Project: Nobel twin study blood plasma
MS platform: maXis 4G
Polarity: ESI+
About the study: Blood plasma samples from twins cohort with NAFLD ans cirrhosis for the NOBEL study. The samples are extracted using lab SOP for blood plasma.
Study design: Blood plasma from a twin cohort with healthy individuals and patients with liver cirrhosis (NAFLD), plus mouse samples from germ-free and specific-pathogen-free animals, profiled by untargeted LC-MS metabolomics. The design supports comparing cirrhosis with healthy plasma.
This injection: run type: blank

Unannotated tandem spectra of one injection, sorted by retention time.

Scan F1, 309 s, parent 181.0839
m/z RelativeIntensity
84.960 0.198
97.971 0.198
107.090 0.181
112.992 0.198
127.079 0.211
135.092 0.194
141.958 0.379
142.032 0.264
151.941 0.176
159.968 0.189
166.055 0.189
166.958 0.189
167.032 0.269
181.084 1.000

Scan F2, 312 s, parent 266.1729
m/z RelativeIntensity
87.042 0.085
109.104 0.111
120.992 0.117
128.105 0.085
169.048 0.078
189.074 0.076
196.981 0.076
201.029 0.107
203.111 0.083
219.980 0.078
224.965 0.096
240.106 0.080
247.049 0.089
266.175 1.000

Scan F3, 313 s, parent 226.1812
m/z RelativeIntensity
84.961 0.264
95.084 0.236
97.066 0.130
97.104 0.120
125.984 0.188
137.095 0.139
143.994 0.136
145.001 0.120
163.147 0.226
180.173 0.250
208.956 0.130
208.983 0.168
214.934 0.125
226.182 1.000

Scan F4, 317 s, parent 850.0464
m/z RelativeIntensity
324.939 0.072
332.104 0.066
388.987 0.065
413.487 0.069
475.080 0.068
543.974 0.068
575.769 0.085
598.853 0.078
675.978 0.108
676.274 0.088
697.821 0.101
808.001 1.000
809.008 0.277
850.052 0.208

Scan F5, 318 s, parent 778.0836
m/z RelativeIntensity
80.054 0.183
154.996 0.183
228.912 0.198
250.911 0.179
279.102 0.214
284.951 0.210
373.792 0.191
403.294 0.226
550.231 0.163
561.969 0.284
693.992 1.000
736.032 0.187
737.044 0.167
778.075 0.249

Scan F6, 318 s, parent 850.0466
m/z RelativeIntensity
133.002 0.103
164.960 0.113
175.001 0.120
238.955 0.094
248.916 0.143
254.977 0.095
259.006 0.092
357.954 0.099
543.969 0.118
589.269 0.097
631.333 0.092
674.291 0.099
808.001 1.000
809.009 0.298

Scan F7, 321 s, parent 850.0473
m/z RelativeIntensity
226.149 0.053
240.972 0.048
245.125 0.046
247.929 0.056
359.969 0.049
509.098 0.046
563.967 0.066
675.980 0.076
752.841 0.058
753.141 0.048
807.935 0.062
808.002 1.000
809.005 0.290
850.038 0.149

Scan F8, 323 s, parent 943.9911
m/z RelativeIntensity
181.079 0.173
252.168 0.157
277.019 0.165
327.903 0.169
465.000 0.189
493.024 0.173
505.266 0.205
676.801 0.169
705.985 0.157
806.540 0.181
827.369 0.220
856.417 0.201
924.582 0.181
943.985 1.000

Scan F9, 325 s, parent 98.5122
m/z RelativeIntensity
77.998 0.099
79.019 0.141
87.005 1.000
95.011 0.202
95.992 0.054
96.010 0.228

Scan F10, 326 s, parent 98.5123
m/z RelativeIntensity
79.019 0.212
85.002 0.092
87.004 0.405
88.025 0.156
90.945 0.087
94.028 0.094
95.032 0.085
96.010 1.000
96.033 0.080
97.010 0.090

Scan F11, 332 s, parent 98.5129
m/z RelativeIntensity
87.005 1.000
87.528 0.170
96.010 0.500
96.514 0.234
96.532 0.317

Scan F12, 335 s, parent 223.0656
m/z RelativeIntensity
135.045 0.521
136.131 0.302
157.206 0.302
159.024 0.302
161.087 0.378
174.067 0.386
177.007 0.361
182.079 0.286
185.006 0.286
190.999 0.286
193.004 0.286
207.180 0.336
209.004 0.739
223.064 1.000

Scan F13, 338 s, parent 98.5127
m/z RelativeIntensity
76.019 0.349
82.997 0.115
86.981 0.187
87.005 0.294
88.024 0.119
90.949 0.127
94.028 0.139
96.010 1.000

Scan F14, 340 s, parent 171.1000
m/z RelativeIntensity
93.035 0.134
111.044 0.130
111.082 0.186
125.094 0.127
125.986 0.384
131.929 0.208
136.040 0.156
147.059 0.134
153.091 0.179
162.031 0.124
165.958 0.121
168.030 0.147
169.083 0.114
171.098 1.000

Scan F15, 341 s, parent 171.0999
m/z RelativeIntensity
90.896 0.078
115.039 0.127
131.931 0.147
131.978 0.090
132.959 0.080
135.001 0.078
147.945 0.270
147.995 0.057
149.942 0.120
153.084 0.078
153.134 0.102
159.088 0.142
165.000 0.065
171.100 1.000

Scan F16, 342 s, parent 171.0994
m/z RelativeIntensity
105.003 0.165
113.063 0.144
113.099 0.151
115.960 0.228
129.957 0.154
131.933 0.323
140.007 0.144
143.996 0.137
147.992 0.175
149.941 0.337
150.010 0.228
165.011 0.140
165.964 0.168
171.103 1.000

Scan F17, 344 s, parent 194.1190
m/z RelativeIntensity
122.072 0.181
123.117 0.122
133.969 0.133
135.040 0.258
153.930 0.151
156.079 0.162
156.967 0.144
159.009 0.122
170.910 0.133
171.013 0.155
183.912 0.144
184.077 0.151
191.022 0.144
194.120 1.000

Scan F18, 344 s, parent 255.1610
m/z RelativeIntensity
110.107 0.102
135.121 0.104
136.120 0.128
149.137 0.219
151.148 0.162
172.060 0.151
172.955 0.115
174.028 0.112
183.030 0.117
185.940 0.115
195.137 1.000
195.162 0.146
206.039 0.128
239.990 0.115

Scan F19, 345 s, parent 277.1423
m/z RelativeIntensity
135.078 0.141
145.022 0.133
154.099 0.209
171.031 0.153
198.856 0.205
212.877 0.161
215.051 0.161
219.184 0.137
230.001 0.137
260.128 0.169
265.026 0.153
274.950 0.149
275.101 0.137
277.144 1.000

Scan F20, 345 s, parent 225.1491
m/z RelativeIntensity
84.959 0.106
101.952 0.122
128.983 0.085
142.981 0.087
147.972 0.106
148.050 0.079
151.986 0.081
163.029 0.087
202.838 0.077
215.111 0.095
217.069 0.085
217.096 0.079
222.995 0.087
225.150 1.000

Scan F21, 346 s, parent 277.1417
m/z RelativeIntensity
80.949 0.239
137.073 0.216
169.085 0.169
177.047 0.183
193.080 0.202
201.043 0.230
212.009 0.193
216.090 0.174
229.991 0.319
235.981 0.221
244.044 0.183
258.105 0.225
262.194 0.197
277.143 1.000

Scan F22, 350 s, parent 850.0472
m/z RelativeIntensity
136.080 0.036
175.012 0.035
181.125 0.035
227.923 0.048
352.971 0.038
411.935 0.051
421.037 0.053
440.987 0.036
583.970 0.051
782.118 0.041
792.023 0.038
808.001 1.000
809.000 0.282
847.599 0.052

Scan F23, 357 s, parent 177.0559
m/z RelativeIntensity
84.963 0.066
115.979 0.063
116.002 0.047
116.991 0.068
118.840 0.040
121.027 0.127
128.951 0.053
130.997 0.171
135.029 0.038
137.062 0.034
149.023 1.000
154.863 0.032
162.998 0.091

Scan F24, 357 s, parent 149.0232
m/z RelativeIntensity
80.025 0.061
83.086 0.070
90.904 0.063
116.976 0.064
121.030 0.224
126.042 0.055
132.005 0.063
149.025 1.000

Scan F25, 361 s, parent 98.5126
m/z RelativeIntensity
77.004 0.138
87.004 0.699
88.006 0.219
96.011 1.000

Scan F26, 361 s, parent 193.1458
m/z RelativeIntensity
82.066 0.973
83.074 1.000
84.077 0.355
115.075 0.167
129.062 0.210
134.069 0.231
134.947 0.220
135.042 0.704
138.130 0.285
142.020 0.462
151.937 0.328
159.078 0.215
160.050 0.220
170.094 0.188

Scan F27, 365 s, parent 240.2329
m/z RelativeIntensity
126.026 0.115
133.972 0.139
143.980 0.106
151.086 0.118
157.941 0.112
163.113 0.121
175.029 0.146
193.160 0.103
198.171 0.167
201.042 0.106
218.129 0.124
221.121 0.130
228.125 0.124
240.235 1.000

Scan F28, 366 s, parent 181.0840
m/z RelativeIntensity
98.003 0.156
113.963 0.424
120.082 0.137
121.032 0.156
123.044 0.620
149.048 0.137
150.023 0.190
155.988 0.190
158.046 0.156
159.972 0.200
172.953 0.171
174.046 0.146
176.989 0.268
181.083 1.000

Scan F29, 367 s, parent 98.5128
m/z RelativeIntensity
87.004 0.886
87.050 0.040
88.004 0.114
88.954 0.132
95.009 0.168
96.010 1.000

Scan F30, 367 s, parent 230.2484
m/z RelativeIntensity
84.959 0.058
97.101 0.096
108.044 0.187
121.103 0.071
130.929 0.069
162.007 0.154
169.956 0.067
180.014 0.071
181.049 0.067
199.980 0.111
202.013 0.102
211.964 0.073
212.233 0.076
230.250 1.000

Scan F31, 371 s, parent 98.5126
m/z RelativeIntensity
77.999 0.125
78.999 0.139
79.018 0.093
85.022 0.142
87.004 1.000
94.025 0.101
96.011 0.234
97.010 0.106

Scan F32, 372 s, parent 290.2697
m/z RelativeIntensity
123.115 0.500
143.094 1.000
144.990 0.540
155.971 0.921
174.945 0.500
174.972 0.500
184.027 0.474
202.112 0.527
202.981 0.579
215.048 0.460
240.069 0.500
246.934 0.527
246.965 0.460
288.294 0.763

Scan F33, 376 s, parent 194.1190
m/z RelativeIntensity
113.988 0.086
119.010 0.095
122.099 0.077
132.993 0.102
135.039 0.131
137.057 0.172
142.042 0.091
154.967 0.079
156.971 0.079
165.009 0.081
165.067 0.093
177.034 0.091
190.146 0.111
194.117 1.000

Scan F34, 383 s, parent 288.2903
m/z RelativeIntensity
79.985 0.122
144.890 0.122
152.993 0.143
174.966 0.173
223.115 0.164
226.222 0.125
241.036 0.137
241.102 0.143
245.034 0.125
252.954 0.134
265.080 0.182
267.085 0.119
279.953 0.149
288.294 1.000

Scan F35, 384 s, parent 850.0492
m/z RelativeIntensity
120.079 0.058
227.926 0.080
256.963 0.058
319.955 0.074
320.924 0.058
322.900 0.067
498.102 0.072
543.343 0.068
753.548 0.058
807.884 0.075
808.002 1.000
808.997 0.189
848.076 0.059
850.042 0.276

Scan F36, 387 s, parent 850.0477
m/z RelativeIntensity
139.006 0.068
231.976 0.073
236.958 0.079
248.920 0.073
457.014 0.070
556.233 0.072
599.076 0.091
675.977 0.128
676.988 0.073
728.876 0.105
745.046 0.074
808.003 1.000
809.011 0.137
850.056 0.232

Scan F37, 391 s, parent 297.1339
m/z RelativeIntensity
84.083 0.188
91.052 0.202
127.036 0.216
133.065 1.000
174.910 0.236
205.041 0.183
206.993 0.188
215.023 0.173
235.081 0.173
246.971 0.216
250.941 0.293
251.049 0.212
275.950 0.298
297.135 0.240

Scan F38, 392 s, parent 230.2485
m/z RelativeIntensity
85.100 0.062
123.081 0.059
124.086 0.086
135.081 0.082
137.056 0.075
143.002 0.077
166.027 0.107
170.989 0.072
181.042 0.096
184.963 0.074
185.949 0.066
207.054 0.090
211.986 0.077
230.250 1.000

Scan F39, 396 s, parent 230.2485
m/z RelativeIntensity
108.045 0.082
116.982 0.110
124.989 0.094
139.081 0.079
139.116 0.079
141.960 0.079
160.988 0.117
163.024 0.182
163.115 0.091
175.035 0.089
198.996 0.079
208.979 0.120
209.960 0.082
230.249 1.000

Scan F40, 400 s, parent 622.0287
m/z RelativeIntensity
227.928 0.032
228.907 0.025
245.936 0.041
247.931 0.023
267.940 0.017
274.933 0.028
289.942 0.017
309.952 0.018
393.970 0.033
415.972 0.019
477.998 0.024
540.004 0.119
558.013 0.057
622.028 1.000

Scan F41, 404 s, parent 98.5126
m/z RelativeIntensity
78.000 0.192
86.004 0.097
87.003 0.364
88.010 0.055
88.028 0.125
96.011 1.000
97.012 0.182

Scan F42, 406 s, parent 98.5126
m/z RelativeIntensity
79.004 0.128
80.994 0.156
87.004 1.000
90.940 0.102
96.011 0.447

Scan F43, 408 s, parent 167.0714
m/z RelativeIntensity
84.959 1.000
89.059 0.065
102.971 0.231
107.071 0.100
125.987 0.144
131.000 0.041
136.992 0.063
140.051 0.026
143.997 0.321
148.086 0.039
149.059 0.116
157.020 0.059
164.043 0.092
167.070 0.103

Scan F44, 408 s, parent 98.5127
m/z RelativeIntensity
78.000 0.183
80.011 0.158
86.005 0.123
87.004 1.000
88.006 0.276
88.024 0.410
90.012 0.096
94.026 0.139
96.011 0.232
97.010 0.164

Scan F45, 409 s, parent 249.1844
m/z RelativeIntensity
124.075 0.141
124.993 0.136
126.962 0.141
129.978 0.153
136.034 0.186
146.055 0.178
148.039 0.141
165.055 0.149
174.993 0.269
184.969 0.153
208.945 0.161
226.125 0.169
229.094 0.161
249.183 1.000

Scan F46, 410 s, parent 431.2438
m/z RelativeIntensity
119.087 1.000
123.116 0.252
133.066 0.286
135.082 0.218
143.010 0.278
245.079 0.188
251.193 0.154
259.944 0.154
340.021 0.150
351.400 0.188
353.789 0.158
374.992 0.173
415.216 0.507
416.230 0.259

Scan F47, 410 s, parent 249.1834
m/z RelativeIntensity
134.931 0.206
167.981 0.172
169.008 0.155
173.045 0.150
178.062 0.249
184.988 0.215
189.932 0.180
197.009 0.215
226.110 0.210
227.091 0.197
234.931 0.193
236.085 0.206
245.099 0.258
249.181 1.000

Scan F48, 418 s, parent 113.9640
m/z RelativeIntensity
90.946 0.108
96.121 0.150
99.005 0.058
100.026 0.054
100.944 0.135
113.964 1.000

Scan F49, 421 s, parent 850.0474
m/z RelativeIntensity
151.014 0.064
247.931 0.057
266.995 0.055
288.002 0.063
310.977 0.067
319.941 0.069
437.194 0.368
438.201 0.154
471.959 0.066
476.116 0.054
808.005 1.000
809.013 0.148
810.016 0.063
850.041 0.128

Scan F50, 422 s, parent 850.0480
m/z RelativeIntensity
84.960 0.050
93.070 0.048
248.933 0.050
431.951 0.088
437.139 0.068
437.193 0.507
438.203 0.128
478.909 0.071
563.962 0.061
663.203 0.050
675.977 0.111
808.002 1.000
808.996 0.132
850.057 0.092

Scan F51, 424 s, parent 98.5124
m/z RelativeIntensity
77.998 0.333
79.016 0.099
82.019 0.138
87.005 0.796
88.006 0.171
88.025 0.517
96.008 1.000
97.008 0.153

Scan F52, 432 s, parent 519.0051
m/z RelativeIntensity
243.128 0.225
297.933 0.159
320.941 0.167
359.243 0.163
381.966 0.211
387.003 0.163
395.487 0.176
425.040 0.185
442.673 0.194
443.479 0.181
483.408 0.181
494.411 0.278
498.477 0.361
507.502 1.000

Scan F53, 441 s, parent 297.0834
m/z RelativeIntensity
123.113 0.463
131.089 0.451
135.084 0.524
153.023 0.476
154.024 0.451
155.147 0.463
172.902 0.476
219.179 0.549
223.024 0.463
237.103 0.488
262.993 0.573
267.003 0.829
281.057 0.695
283.028 1.000

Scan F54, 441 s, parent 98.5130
m/z RelativeIntensity
82.994 0.112
84.110 0.098
87.005 0.935
88.005 0.145
88.023 0.210
90.947 0.068
95.014 0.148
96.009 1.000
96.117 0.156
96.985 0.153
97.005 0.055

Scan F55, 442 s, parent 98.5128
m/z RelativeIntensity
77.001 0.096
79.019 0.138
87.003 0.678
88.004 0.206
88.023 0.520
88.052 0.031
93.014 0.110
96.009 1.000
97.010 0.198

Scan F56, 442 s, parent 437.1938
m/z RelativeIntensity
85.030 0.111
100.082 0.111
155.106 0.095
237.993 0.095
255.066 0.131
301.936 0.100
307.094 0.098
312.044 0.095
345.017 0.159
375.242 0.100
416.998 0.118
425.177 0.100
435.206 0.105
437.196 1.000

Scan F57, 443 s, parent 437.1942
m/z RelativeIntensity
155.115 0.099
162.051 0.086
175.031 0.084
230.883 0.110
245.957 0.076
257.990 0.110
335.973 0.084
347.251 0.097
351.033 0.074
365.227 0.076
373.010 0.078
377.008 0.076
433.176 0.076
437.193 1.000

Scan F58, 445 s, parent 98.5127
m/z RelativeIntensity
77.997 0.224
83.001 0.347
85.024 0.351
87.003 1.000
88.002 0.174
96.010 0.903
97.010 0.328

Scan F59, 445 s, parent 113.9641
m/z RelativeIntensity
81.996 0.201
90.947 0.164
95.089 0.192
99.008 0.173
108.009 0.155
113.963 1.000

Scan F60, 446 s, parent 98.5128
m/z RelativeIntensity
77.998 0.068
79.022 0.085
81.960 0.079
87.004 1.000
88.005 0.089
88.023 0.283
89.992 0.101
94.026 0.074
96.010 0.858
97.010 0.072

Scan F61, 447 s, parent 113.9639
m/z RelativeIntensity
90.950 0.310
96.025 0.047
108.010 0.052
113.964 1.000

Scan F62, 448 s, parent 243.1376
m/z RelativeIntensity
101.951 0.203
135.034 0.184
139.006 0.226
150.972 0.147
152.156 0.161
160.988 0.295
162.993 0.166
175.028 0.198
177.952 0.161
178.998 0.207
181.984 0.230
193.009 0.240
205.022 0.194
243.139 1.000

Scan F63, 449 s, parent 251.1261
m/z RelativeIntensity
76.041 0.590
146.996 0.688
158.053 0.623
169.999 0.574
184.069 0.475
193.046 0.623
196.000 0.639
197.124 1.000
211.062 0.492
217.028 0.623
218.100 0.541
229.061 0.574
233.154 0.492
235.089 0.672

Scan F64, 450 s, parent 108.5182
m/z RelativeIntensity
86.006 0.146
87.005 1.000
90.009 0.194
96.012 0.530
105.015 0.162

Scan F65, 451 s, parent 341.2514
m/z RelativeIntensity
77.007 0.118
83.083 0.087
95.017 0.195
110.106 0.089
123.045 0.099
123.115 0.096
147.048 0.092
258.967 0.083
286.868 0.089
323.244 0.543
324.235 0.181
325.258 0.199
339.232 0.129
341.251 1.000

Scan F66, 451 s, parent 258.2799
m/z RelativeIntensity
110.033 0.148
131.105 0.105
142.960 0.141
151.089 0.118
171.020 0.118
175.959 0.115
183.089 0.164
193.004 0.161
198.086 0.112
213.972 0.105
216.104 0.118
228.855 0.145
230.987 0.105
258.279 1.000

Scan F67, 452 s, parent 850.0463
m/z RelativeIntensity
141.086 0.059
216.956 0.053
319.931 0.070
324.135 0.058
350.171 0.053
451.946 0.066
543.982 0.060
583.971 0.068
771.029 0.053
807.904 0.125
807.995 1.000
809.004 0.326
810.029 0.119
850.043 0.151

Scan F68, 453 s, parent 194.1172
m/z RelativeIntensity
83.084 0.142
127.937 0.084
130.978 0.078
135.040 0.308
136.047 0.108
152.996 0.084
154.933 0.070
170.974 0.128
175.035 0.073
177.111 0.093
194.119 1.000

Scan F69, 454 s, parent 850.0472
m/z RelativeIntensity
89.061 0.057
232.922 0.052
245.940 0.068
299.923 0.063
339.936 0.065
370.966 0.051
419.763 0.054
459.978 0.054
675.976 0.061
780.128 0.053
807.999 1.000
809.013 0.111
810.016 0.065
850.050 0.177

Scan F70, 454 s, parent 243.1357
m/z RelativeIntensity
115.964 0.128
116.975 0.138
129.093 0.141
133.101 0.105
141.960 0.098
159.974 0.108
162.007 0.157
189.041 0.105
192.911 0.115
212.145 0.138
215.022 0.111
226.187 0.138
237.093 0.125
243.138 1.000

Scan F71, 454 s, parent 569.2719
m/z RelativeIntensity
146.103 0.097
158.090 0.082
165.090 0.065
194.859 0.097
329.660 0.067
371.163 0.090
378.664 0.089
421.079 0.077
453.848 0.068
465.227 0.087
480.905 0.065
543.971 0.075
567.259 0.152
569.275 1.000

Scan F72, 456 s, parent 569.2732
m/z RelativeIntensity
151.018 0.155
154.054 0.135
155.097 0.169
172.872 0.159
287.985 0.152
293.039 0.148
321.933 0.176
391.999 0.162
446.544 0.138
455.052 0.152
539.253 0.266
555.712 0.183
567.266 0.638
569.276 1.000

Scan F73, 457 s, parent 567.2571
m/z RelativeIntensity
109.098 0.094
133.086 0.092
183.064 0.108
193.036 0.089
283.025 0.089
401.175 0.089
468.797 0.092
477.986 0.094
491.499 0.108
503.230 0.117
509.112 0.119
527.450 0.126
539.254 0.128
567.254 1.000

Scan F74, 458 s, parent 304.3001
m/z RelativeIntensity
91.055 0.240
109.103 0.109
135.965 0.065
160.992 0.064
193.002 0.065
194.042 0.083
197.083 0.069
212.239 0.190
215.084 0.064
221.920 0.084
232.853 0.074
251.034 0.069
272.064 0.065
304.303 1.000

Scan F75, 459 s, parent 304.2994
m/z RelativeIntensity
91.056 0.218
112.920 0.051
144.896 0.033
187.066 0.031
193.022 0.046
212.216 0.034
212.241 0.094
219.025 0.036
221.029 0.041
221.936 0.039
282.890 0.044
299.879 0.032
302.265 0.031
304.303 1.000

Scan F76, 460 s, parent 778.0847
m/z RelativeIntensity
173.095 0.219
185.945 0.199
287.843 0.160
402.031 0.176
402.992 0.164
430.974 0.188
437.085 0.223
564.560 0.215
586.966 0.180
624.277 0.195
693.997 1.000
732.694 0.191
736.032 0.250
778.089 0.195

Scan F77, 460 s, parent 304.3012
m/z RelativeIntensity
91.053 0.419
132.986 0.064
185.013 0.069
191.185 0.067
212.233 0.232
230.091 0.092
243.039 0.074
243.124 0.074
245.011 0.064
245.969 0.064
263.031 0.073
277.272 0.071
280.101 0.064
304.302 1.000

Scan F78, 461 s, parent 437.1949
m/z RelativeIntensity
105.967 0.174
157.015 0.155
191.894 0.217
209.156 0.155
254.034 0.169
300.923 0.251
315.153 0.164
333.015 0.169
371.199 0.169
399.671 0.256
409.152 0.164
417.498 0.198
435.236 0.184
437.193 1.000

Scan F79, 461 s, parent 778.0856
m/z RelativeIntensity
99.041 0.209
169.087 0.214
258.086 0.204
265.164 0.199
267.271 0.248
316.677 0.262
345.238 0.219
380.977 0.243
531.227 0.204
576.001 0.204
693.990 1.000
695.996 0.267
722.385 0.199
736.040 0.379

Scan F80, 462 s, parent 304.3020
m/z RelativeIntensity
84.962 0.131
91.055 0.329
115.959 0.157
166.063 0.085
171.959 0.105
205.194 0.098
212.183 0.076
212.235 0.259
213.241 0.353
225.004 0.089
252.937 0.096
275.062 0.096
279.905 0.098
304.303 1.000

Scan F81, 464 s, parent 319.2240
m/z RelativeIntensity
140.009 0.123
177.123 0.127
182.035 0.116
235.040 0.145
249.137 0.130
268.021 0.138
269.076 0.145
277.102 0.192
282.819 0.134
294.901 0.116
300.978 0.123
313.206 0.120
317.121 0.163
319.228 1.000

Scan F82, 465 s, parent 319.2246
m/z RelativeIntensity
123.081 0.173
150.867 0.145
206.927 0.196
208.992 0.210
210.989 0.164
229.066 0.201
236.974 0.154
243.993 0.173
247.070 0.187
256.920 0.164
297.084 0.290
301.213 0.159
315.310 0.150
319.227 1.000

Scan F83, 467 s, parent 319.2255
m/z RelativeIntensity
102.099 0.133
175.026 0.102
180.905 0.108
185.068 0.120
198.841 0.123
218.976 0.111
231.108 0.114
246.102 0.117
247.052 0.164
249.104 0.105
304.013 0.105
305.910 0.105
314.932 0.105
319.224 1.000

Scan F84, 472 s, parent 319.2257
m/z RelativeIntensity
140.070 0.164
174.012 0.127
187.876 0.155
201.126 0.159
206.052 0.209
206.890 0.100
213.017 0.141
218.108 0.259
230.054 0.182
244.879 0.182
279.046 0.159
297.838 0.173
300.092 0.114
319.230 1.000

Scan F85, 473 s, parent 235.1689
m/z RelativeIntensity
83.057 0.107
123.043 0.152
125.071 0.107
134.048 0.191
170.941 0.143
170.981 0.102
171.930 0.107
173.026 0.164
174.972 0.113
193.054 0.110
212.001 0.107
212.959 0.122
229.163 0.146
235.172 1.000

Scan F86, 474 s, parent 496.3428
m/z RelativeIntensity
86.097 0.106
104.107 0.471
129.104 0.126
184.074 0.625
185.080 0.124
276.832 0.106
321.235 0.110
322.047 0.094
370.988 0.124
414.131 0.115
419.179 0.145
432.021 0.101
451.033 0.108
496.345 1.000

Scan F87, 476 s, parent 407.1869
m/z RelativeIntensity
181.082 0.085
221.017 0.092
245.234 0.085
261.009 0.120
271.063 0.090
275.156 0.117
289.000 0.115
318.993 0.110
322.962 0.110
326.851 0.092
361.029 0.100
383.128 0.095
387.259 0.090
407.185 1.000

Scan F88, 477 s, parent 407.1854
m/z RelativeIntensity
103.020 0.069
143.003 0.069
173.912 0.069
184.072 0.112
267.088 0.079
277.956 0.066
341.906 0.069
351.206 0.073
365.315 0.084
369.858 0.079
371.146 0.094
376.013 0.071
384.737 0.111
407.184 1.000

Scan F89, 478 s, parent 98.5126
m/z RelativeIntensity
77.999 0.325
85.023 0.214
87.006 1.000
87.081 0.097
88.006 0.643
88.026 0.344
93.007 0.260
95.034 0.364
96.006 0.364
97.011 0.195

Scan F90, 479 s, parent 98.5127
m/z RelativeIntensity
76.018 0.049
77.999 0.064
83.086 0.058
86.008 0.072
87.005 1.000
90.006 0.076
94.026 0.066
96.005 0.084
97.010 0.368

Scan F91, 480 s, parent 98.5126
m/z RelativeIntensity
77.999 0.442
81.939 0.096
85.024 0.104
87.004 0.824
88.005 0.080
88.024 0.094
94.027 0.111
96.010 1.000
96.034 0.075
97.010 0.167
